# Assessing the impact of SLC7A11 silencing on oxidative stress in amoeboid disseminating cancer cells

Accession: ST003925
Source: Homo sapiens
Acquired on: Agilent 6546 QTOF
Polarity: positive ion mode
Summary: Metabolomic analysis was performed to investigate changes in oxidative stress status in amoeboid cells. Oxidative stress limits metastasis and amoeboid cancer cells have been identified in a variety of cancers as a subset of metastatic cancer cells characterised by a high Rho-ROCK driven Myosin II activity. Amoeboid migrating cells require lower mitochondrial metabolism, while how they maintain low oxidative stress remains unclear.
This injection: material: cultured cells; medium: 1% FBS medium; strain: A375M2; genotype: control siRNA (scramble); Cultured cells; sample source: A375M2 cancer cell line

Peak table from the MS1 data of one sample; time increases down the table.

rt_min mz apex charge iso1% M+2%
12.42 1027.031 1.3e4 - - -
12.42 1140.141 1.3e4 1 114 -
12.42 1305.153 1.3e4 - - -
12.42 945.664 1.3e4 - - -
12.42 1304.517 1.3e4 2 105 -
12.42 1282.783 1.3e4 2 121 -
12.42 852.113 1.2e4 3 103 -
12.42 1026.625 1.2e4 2 99 -
12.42 1022.258 1.2e4 - - -
12.42 1281.160 1.2e4 - - -
12.42 1022.030 1.1e4 - - -
12.42 1143.366 1.1e4 - - -
12.42 945.480 1.1e4 - - -
12.42 852.029 1.0e4 3 143 -
12.42 1143.137 1.0e4 3 110 -
12.42 1164.578 9.7e3 - - -
12.42 1143.467 9.7e3 - - -
12.42 1025.230 9.4e3 - - -
12.42 1303.035 9.3e3 - - -
12.42 1042.537 9.1e3 - - -
12.42 933.846 8.6e3 - - -
12.42 1028.727 8.6e3 - - -
12.42 1028.425 8.2e3 2 86 -
12.42 1139.924 8.2e3 3 151 -
12.42 1490.885 7.6e3 - - -
12.42 852.538 7.3e3 - - -
12.44 1024.533 2.8e4 2 80 -
12.44 1299.655 2.5e4 2 85 -
12.44 931.575 2.2e4 - - -
12.44 1304.657 2.2e4 1 33 -
12.44 1040.229 2.1e4 - - -
12.44 1039.936 2.0e4 - - -
12.44 1140.808 2.0e4 - - -
12.44 852.197 1.9e4 - - -
12.44 931.484 1.9e4 - - -
12.44 929.301 1.9e4 - - -
12.44 1024.430 1.8e4 2 137 -
12.44 1026.327 1.8e4 2 89 -
12.44 852.279 1.8e4 - - -
12.44 1023.033 1.8e4 - - -
12.44 1138.143 1.8e4 3 162 -
12.44 1460.753 1.8e4 - - -
12.44 1136.183 1.7e4 - - -
12.44 1159.800 1.6e4 - - -
12.44 1042.426 1.6e4 - - -
12.44 1280.282 1.6e4 2 115 -
12.44 1160.135 1.5e4 - - -
12.44 1042.225 1.5e4 - - -
12.44 1485.460 1.5e4 - - -
12.44 1463.472 1.5e4 - - -
12.44 933.480 1.3e4 - - -
12.44 1140.356 1.3e4 3 128 -
12.44 1039.827 1.3e4 2 134 -
12.44 933.574 1.3e4 - - -
12.44 1043.819 1.2e4 2 87 -
12.44 1159.683 1.2e4 3 136 -
12.44 1135.962 1.2e4 - - -
12.44 933.207 1.2e4 - - -
12.44 1042.126 1.2e4 2 94 -
12.44 933.390 1.2e4 - - -
12.44 1281.036 1.1e4 - - -
12.44 1140.027 1.1e4 3 111 -
12.44 1023.131 1.0e4 - - -
12.44 945.933 1.0e4 - - -
12.44 933.118 1.0e4 - - -
12.44 930.133 1.0e4 - - -
12.44 1046.223 1.0e4 - - -
12.44 1138.026 9.7e3 3 279 -
12.44 1135.979 9.7e3 - - -
12.44 1042.022 9.5e3 2 163 -
12.44 1136.302 9.5e3 2 77 -
12.44 1045.822 9.4e3 2 105 -
12.44 854.109 9.4e3 - - -
12.44 933.662 9.4e3 - - -
12.44 933.296 9.3e3 - - -
12.44 1485.030 9.1e3 1 87 -
12.44 947.571 9.1e3 - - -
12.44 1046.019 9.0e3 2 76 -
12.44 1046.428 8.8e3 - - -
12.44 930.211 8.8e3 - - -
12.44 932.125 8.7e3 - - -
12.44 1145.691 8.6e3 - - -
12.44 1042.624 8.4e3 - - -
12.44 1179.802 8.3e3 - - -
12.44 1322.018 8.3e3 - - -
12.44 1181.795 8.2e3 - - -
12.44 1174.913 8.1e3 - - -
12.44 1326.525 8.0e3 - - -
12.44 1043.916 8.0e3 - - -
12.44 1463.183 8.0e3 - - -
12.44 1277.971 7.9e3 - - -
12.44 931.306 7.8e3 - - -
12.44 1177.691 7.3e3 - - -
12.44 1164.356 7.2e3 - - -
12.44 1175.035 7.0e3 3 124 -
12.44 1179.243 6.8e3 3 132 -
12.46 1460.470 2.6e4 - - -
12.46 1138.253 2.6e4 3 107 -
12.46 1022.133 2.4e4 1 38 -
12.46 931.758 2.4e4 - - -
